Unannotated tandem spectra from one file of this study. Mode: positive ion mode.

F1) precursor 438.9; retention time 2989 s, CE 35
175.0 ... 259; 348.9 ... 308; 360.3 ... 212; 366.7 ... 721; 368.7 ... 275; 369.8 ... 212; 379.9 ... 278; 395.2 ... 1000; 395.9 ... 663; 412.0 ... 367; 412.7 ... 337; 413.8 ... 194; 419.9 ... 281; 421.3 ... 489; 422.2 ... 192; 423.1 ... 211; 426.5 ... 330; 427.9 ... 248; 429.5 ... 347; 430.3 ... 340; 432.8 ... 198; 438.8 ... 437

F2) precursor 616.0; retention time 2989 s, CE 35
525.5 ... 311; 533.1 ... 307; 541.7 ... 668; 542.9 ... 369; 543.8 ... 919; 545.1 ... 325; 551.7 ... 342; 554.4 ... 685; 555.8 ... 485; 558.1 ... 298; 571.6 ... 597; 572.8 ... 673; 574.6 ... 447; 596.7 ... 350; 598.3 ... 856; 599.2 ... 693; 600.5 ... 815; 601.9 ... 618; 604.4 ... 1000; 606.6 ... 398; 607.6 ... 863; 615.8 ... 583

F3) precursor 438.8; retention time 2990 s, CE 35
348.9 ... 400; 366.6 ... 1000; 368.8 ... 219; 383.0 ... 185; 384.8 ... 186; 393.6 ... 309; 394.4 ... 285; 395.0 ... 590; 395.9 ... 348; 396.9 ... 239; 397.8 ... 232; 402.6 ... 169; 410.0 ... 294; 412.3 ... 574; 420.2 ... 641; 421.1 ... 320; 424.3 ... 250; 426.3 ... 226; 428.3 ... 201; 429.4 ... 328; 430.3 ... 371; 438.9 ... 365

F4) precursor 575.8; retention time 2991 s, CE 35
185.0 ... 403; 213.1 ... 793; 244.1 ... 265; 327.3 ... 280; 343.2 ... 254; 345.3 ... 465; 365.3 ... 434; 439.3 ... 246; 456.3 ... 643; 457.3 ... 236; 460.6 ... 551; 469.3 ... 395; 494.4 ... 686; 495.5 ... 201; 510.2 ... 246; 555.3 ... 776; 556.3 ... 260; 557.2 ... 238; 558.3 ... 482; 559.4 ... 158; 563.5 ... 180; 566.7 ... 1000

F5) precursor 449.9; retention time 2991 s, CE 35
360.0 ... 372; 362.9 ... 430; 376.9 ... 345; 377.8 ... 356; 379.9 ... 292; 405.2 ... 442; 405.9 ... 900; 407.0 ... 442; 421.9 ... 410; 423.8 ... 718; 424.8 ... 537; 431.2 ... 442; 432.1 ... 821; 433.2 ... 268; 434.5 ... 332; 435.6 ... 500; 437.8 ... 269; 439.6 ... 462; 440.5 ... 1000; 441.6 ... 499; 443.7 ... 393; 447.3 ... 334

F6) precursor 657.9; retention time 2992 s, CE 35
416.4 ... 187; 583.7 ... 172; 584.9 ... 261; 586.6 ... 138; 593.9 ... 235; 596.5 ... 235; 598.5 ... 193; 613.6 ... 331; 614.6 ... 231; 615.6 ... 334; 637.5 ... 151; 638.4 ... 260; 639.4 ... 1000; 641.0 ... 726; 642.0 ... 351; 642.7 ... 142; 643.8 ... 141; 644.7 ... 304; 645.8 ... 513; 647.0 ... 179; 648.2 ... 652; 649.3 ... 212

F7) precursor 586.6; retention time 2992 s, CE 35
477.1 ... 300; 497.0 ... 369; 501.3 ... 484; 509.0 ... 786; 510.2 ... 343; 511.0 ... 280; 512.0 ... 284; 512.8 ... 460; 542.8 ... 502; 543.5 ... 340; 560.2 ... 382; 566.3 ... 378; 568.5 ... 1000; 569.5 ... 326; 570.5 ... 478; 572.1 ... 279; 573.6 ... 281; 574.6 ... 322; 577.0 ... 643; 577.8 ... 387; 578.6 ... 429; 586.9 ... 361

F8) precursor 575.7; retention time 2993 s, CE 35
185.0 ... 427; 213.0 ... 883; 218.1 ... 173; 244.1 ... 256; 343.2 ... 203; 345.3 ... 340; 365.4 ... 462; 375.1 ... 178; 439.3 ... 175; 456.3 ... 707; 460.5 ... 611; 469.3 ... 208; 494.4 ... 753; 510.3 ... 176; 555.3 ... 1000; 556.5 ... 328; 557.8 ... 286; 558.7 ... 225; 563.3 ... 185; 564.1 ... 166; 566.4 ... 530; 567.0 ... 521

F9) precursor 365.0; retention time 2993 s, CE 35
276.7 ... 386; 294.7 ... 349; 306.1 ... 302; 319.9 ... 359; 321.0 ... 1000; 321.9 ... 655; 331.9 ... 247; 337.0 ... 238; 339.1 ... 309; 339.8 ... 270; 341.8 ... 259; 346.5 ... 404; 347.1 ... 438; 352.1 ... 230; 353.1 ... 536; 353.8 ... 282; 355.0 ... 518; 356.0 ... 356; 356.9 ... 240; 358.8 ... 298; 363.0 ... 249; 364.9 ... 946

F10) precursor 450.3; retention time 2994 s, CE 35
345.9 ... 279; 362.8 ... 468; 377.8 ... 423; 378.8 ... 311; 380.7 ... 379; 382.7 ... 286; 391.2 ... 258; 405.7 ... 730; 406.7 ... 771; 407.9 ... 261; 423.8 ... 665; 424.8 ... 1000; 431.1 ... 271; 432.0 ... 363; 433.0 ... 374; 434.5 ... 375; 435.8 ... 232; 437.3 ... 268; 438.5 ... 478; 439.6 ... 243; 440.9 ... 879; 450.0 ... 377

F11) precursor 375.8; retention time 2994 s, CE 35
246.8 ... 551; 264.6 ... 596; 287.8 ... 187; 302.7 ... 196; 305.8 ... 190; 306.8 ... 183; 316.2 ... 186; 317.7 ... 215; 330.8 ... 653; 331.9 ... 1000; 332.8 ... 351; 347.9 ... 279; 349.6 ... 201; 351.8 ... 210; 357.0 ... 611; 358.0 ... 400; 363.5 ... 362; 366.8 ... 361; 369.3 ... 288; 370.5 ... 283; 372.8 ... 326; 375.7 ... 659

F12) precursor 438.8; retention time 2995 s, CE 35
175.1 ... 303; 348.9 ... 658; 366.8 ... 1000; 368.1 ... 279; 375.1 ... 258; 378.4 ... 305; 379.9 ... 473; 384.5 ... 307; 394.7 ... 814; 395.3 ... 595; 395.9 ... 518; 411.8 ... 377; 412.7 ... 513; 413.6 ... 650; 414.9 ... 305; 420.3 ... 708; 421.2 ... 449; 423.6 ... 310; 426.9 ... 516; 428.9 ... 688; 429.8 ... 835; 438.7 ... 731

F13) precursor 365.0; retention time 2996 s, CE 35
276.7 ... 360; 277.7 ... 267; 292.2 ... 205; 292.9 ... 210; 294.4 ... 353; 306.4 ... 358; 320.1 ... 365; 320.9 ... 1000; 321.9 ... 490; 322.7 ... 211; 337.9 ... 197; 338.9 ... 240; 347.1 ... 596; 350.4 ... 665; 351.6 ... 233; 353.1 ... 512; 355.5 ... 407; 358.6 ... 211; 359.8 ... 205; 361.4 ... 327; 362.5 ... 281; 364.8 ... 854

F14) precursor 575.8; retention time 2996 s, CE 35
185.1 ... 424; 213.1 ... 857; 244.1 ... 378; 327.1 ... 251; 343.3 ... 199; 345.3 ... 295; 365.4 ... 534; 375.2 ... 250; 456.2 ... 600; 460.5 ... 653; 469.5 ... 612; 494.3 ... 855; 495.4 ... 188; 501.1 ... 177; 510.1 ... 224; 555.2 ... 905; 556.3 ... 255; 557.8 ... 217; 558.4 ... 441; 559.2 ... 193; 566.6 ... 1000; 567.5 ... 167

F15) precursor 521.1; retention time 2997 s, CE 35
448.7 ... 365; 453.8 ... 260; 462.8 ... 364; 476.1 ... 323; 476.8 ... 602; 477.9 ... 485; 479.8 ... 275; 494.7 ... 771; 495.8 ... 455; 501.0 ... 249; 502.1 ... 424; 503.0 ... 1000; 504.0 ... 388; 505.1 ... 403; 506.0 ... 231; 508.2 ... 670; 509.2 ... 613; 510.2 ... 253; 511.3 ... 567; 512.1 ... 824; 512.9 ... 320; 514.9 ... 309

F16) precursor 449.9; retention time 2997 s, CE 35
346.0 ... 396; 359.9 ... 491; 362.8 ... 390; 377.5 ... 462; 385.3 ... 488; 394.4 ... 337; 404.8 ... 422; 405.7 ... 964; 406.9 ... 613; 408.1 ... 302; 422.1 ... 490; 423.6 ... 961; 424.7 ... 464; 431.2 ... 741; 432.2 ... 532; 435.1 ... 512; 436.2 ... 384; 438.1 ... 343; 439.6 ... 562; 440.6 ... 1000; 441.7 ... 559; 449.7 ... 805

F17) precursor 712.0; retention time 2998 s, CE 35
489.6 ... 267; 590.1 ... 235; 621.7 ... 508; 637.6 ... 474; 639.6 ... 224; 643.7 ... 195; 644.7 ... 270; 645.7 ... 192; 647.1 ... 231; 650.6 ... 267; 651.5 ... 226; 652.7 ... 198; 667.8 ... 287; 668.8 ... 224; 693.6 ... 935; 694.3 ... 219; 698.2 ... 232; 699.7 ... 346; 700.9 ... 324; 702.3 ... 1000; 703.0 ... 597; 712.0 ... 201

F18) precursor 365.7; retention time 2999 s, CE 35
252.0 ... 257; 277.0 ... 211; 294.0 ... 385; 294.8 ... 295; 295.8 ... 206; 309.7 ... 206; 320.9 ... 673; 321.8 ... 920; 323.8 ... 243; 325.8 ... 222; 336.9 ... 204; 337.7 ... 199; 338.8 ... 346; 341.9 ... 217; 347.1 ... 541; 348.1 ... 282; 355.4 ... 258; 356.4 ... 426; 359.3 ... 328; 360.6 ... 239; 362.6 ... 250; 365.8 ... 1000

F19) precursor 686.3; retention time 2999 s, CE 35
240.0 ... 131; 303.4 ... 111; 325.0 ... 152; 345.3 ... 167; 353.1 ... 545; 408.9 ... 107; 431.2 ... 121; 440.4 ... 128; 442.3 ... 94; 460.3 ... 525; 473.5 ... 1000; 509.9 ... 571; 537.2 ... 410; 555.2 ... 382; 557.3 ... 140; 566.3 ... 312; 570.4 ... 235; 571.6 ... 147; 667.4 ... 111; 668.2 ... 551; 676.8 ... 934; 677.5 ... 200

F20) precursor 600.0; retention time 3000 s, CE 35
458.5 ... 115; 476.7 ... 389; 492.3 ... 175; 521.1 ... 167; 525.7 ... 234; 527.7 ... 153; 530.8 ... 134; 534.2 ... 130; 539.7 ... 129; 555.9 ... 139; 573.5 ... 126; 579.7 ... 176; 581.8 ... 202; 582.6 ... 173; 584.4 ... 127; 585.1 ... 123; 586.2 ... 183; 587.2 ... 779; 588.2 ... 1000; 590.4 ... 288; 591.1 ... 298; 599.8 ... 176

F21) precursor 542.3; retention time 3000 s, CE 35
402.3 ... 259; 432.7 ... 328; 452.2 ... 188; 468.0 ... 409; 469.0 ... 271; 469.9 ... 177; 477.8 ... 250; 497.8 ... 354; 499.0 ... 393; 499.8 ... 183; 500.7 ... 268; 516.6 ... 357; 522.0 ... 203; 524.0 ... 317; 525.1 ... 175; 526.5 ... 203; 527.2 ... 193; 530.4 ... 479; 531.7 ... 203; 532.8 ... 1000; 533.5 ... 411; 542.6 ... 187

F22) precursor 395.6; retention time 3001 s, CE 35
322.8 ... 465; 323.9 ... 557; 326.0 ... 405; 340.2 ... 616; 341.8 ... 345; 350.9 ... 1000; 352.0 ... 827; 352.9 ... 516; 353.8 ... 335; 367.9 ... 432; 368.9 ... 666; 369.7 ... 673; 371.8 ... 414; 377.3 ... 672; 378.3 ... 669; 380.6 ... 406; 384.0 ... 380; 385.8 ... 777; 386.7 ... 535; 389.7 ... 596; 393.0 ... 406; 396.0 ... 417

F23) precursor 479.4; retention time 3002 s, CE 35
284.3 ... 98; 385.1 ... 132; 389.9 ... 274; 407.0 ... 185; 407.7 ... 312; 412.4 ... 323; 413.2 ... 218; 421.1 ... 248; 425.6 ... 203; 434.3 ... 127; 435.0 ... 1000; 435.8 ... 357; 437.7 ... 97; 439.5 ... 97; 460.8 ... 113; 462.0 ... 139; 464.5 ... 168; 466.8 ... 177; 467.7 ... 232; 468.9 ... 108; 469.9 ... 115; 470.6 ... 206

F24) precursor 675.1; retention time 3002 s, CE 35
274.3 ... 182; 460.3 ... 184; 528.6 ... 201; 596.2 ... 123; 603.7 ... 150; 605.8 ... 130; 610.9 ... 406; 611.6 ... 129; 614.8 ... 164; 631.0 ... 146; 631.7 ... 167; 632.5 ... 233; 633.5 ... 1000; 656.6 ... 529; 657.5 ... 476; 660.1 ... 151; 661.1 ... 468; 662.0 ... 168; 663.1 ... 204; 665.3 ... 428; 666.0 ... 607; 667.0 ... 114

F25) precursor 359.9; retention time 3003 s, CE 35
232.9 ... 140; 302.9 ... 137; 315.0 ... 296; 315.9 ... 404; 317.0 ... 181; 317.9 ... 180; 318.9 ... 145; 331.4 ... 190; 332.9 ... 169; 333.8 ... 152; 334.8 ... 230; 335.7 ... 137; 336.9 ... 176; 340.9 ... 357; 342.0 ... 412; 345.3 ... 235; 350.1 ... 330; 353.2 ... 168; 354.5 ... 333; 356.4 ... 340; 357.4 ... 156; 359.9 ... 1000

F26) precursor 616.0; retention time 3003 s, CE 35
502.6 ... 193; 527.8 ... 189; 541.9 ... 223; 543.7 ... 252; 544.6 ... 245; 550.5 ... 523; 554.5 ... 390; 555.5 ... 232; 558.8 ... 222; 571.5 ... 398; 572.4 ... 284; 574.2 ... 221; 574.8 ... 189; 579.5 ... 222; 598.1 ... 529; 600.0 ... 249; 603.7 ... 688; 604.5 ... 593; 606.5 ... 793; 607.3 ... 1000; 608.3 ... 288; 615.6 ... 313

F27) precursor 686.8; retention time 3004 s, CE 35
240.1 ... 117; 303.3 ... 137; 325.1 ... 121; 345.3 ... 163; 353.2 ... 477; 409.0 ... 141; 431.3 ... 94; 440.3 ... 102; 460.4 ... 468; 473.4 ... 1000; 474.5 ... 197; 510.1 ... 469; 537.2 ... 373; 555.2 ... 362; 557.5 ... 108; 566.4 ... 212; 567.1 ... 144; 570.4 ... 166; 571.4 ... 138; 668.4 ... 409; 669.4 ... 134; 677.2 ... 657

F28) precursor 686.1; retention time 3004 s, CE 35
240.0 ... 123; 303.3 ... 154; 325.1 ... 135; 345.4 ... 162; 353.1 ... 430; 409.0 ... 169; 431.2 ... 88; 440.2 ... 109; 460.4 ... 504; 466.5 ... 114; 473.4 ... 1000; 510.0 ... 539; 537.2 ... 380; 555.2 ... 370; 566.5 ... 240; 570.5 ... 161; 571.6 ... 86; 667.6 ... 117; 668.4 ... 417; 670.6 ... 106; 676.9 ... 564; 677.5 ... 174

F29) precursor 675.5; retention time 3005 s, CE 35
274.2 ... 389; 345.4 ... 162; 353.1 ... 188; 460.4 ... 151; 602.1 ... 134; 609.4 ... 134; 610.7 ... 279; 611.5 ... 166; 615.6 ... 153; 630.6 ... 136; 631.5 ... 146; 632.6 ... 155; 633.3 ... 1000; 634.1 ... 246; 656.6 ... 217; 657.3 ... 904; 658.2 ... 354; 659.9 ... 165; 661.3 ... 451; 662.0 ... 743; 664.8 ... 153; 666.0 ... 877

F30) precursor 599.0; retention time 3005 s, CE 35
458.1 ... 211; 508.9 ... 153; 510.9 ... 79; 524.9 ... 212; 526.6 ... 122; 527.5 ... 101; 530.5 ... 93; 540.9 ... 82; 542.2 ... 113; 554.6 ... 113; 556.0 ... 107; 558.0 ... 83; 579.2 ... 157; 580.5 ... 149; 581.6 ... 289; 583.4 ... 100; 584.9 ... 107; 585.7 ... 96; 586.7 ... 1000; 587.3 ... 343; 589.1 ... 228; 589.9 ... 204
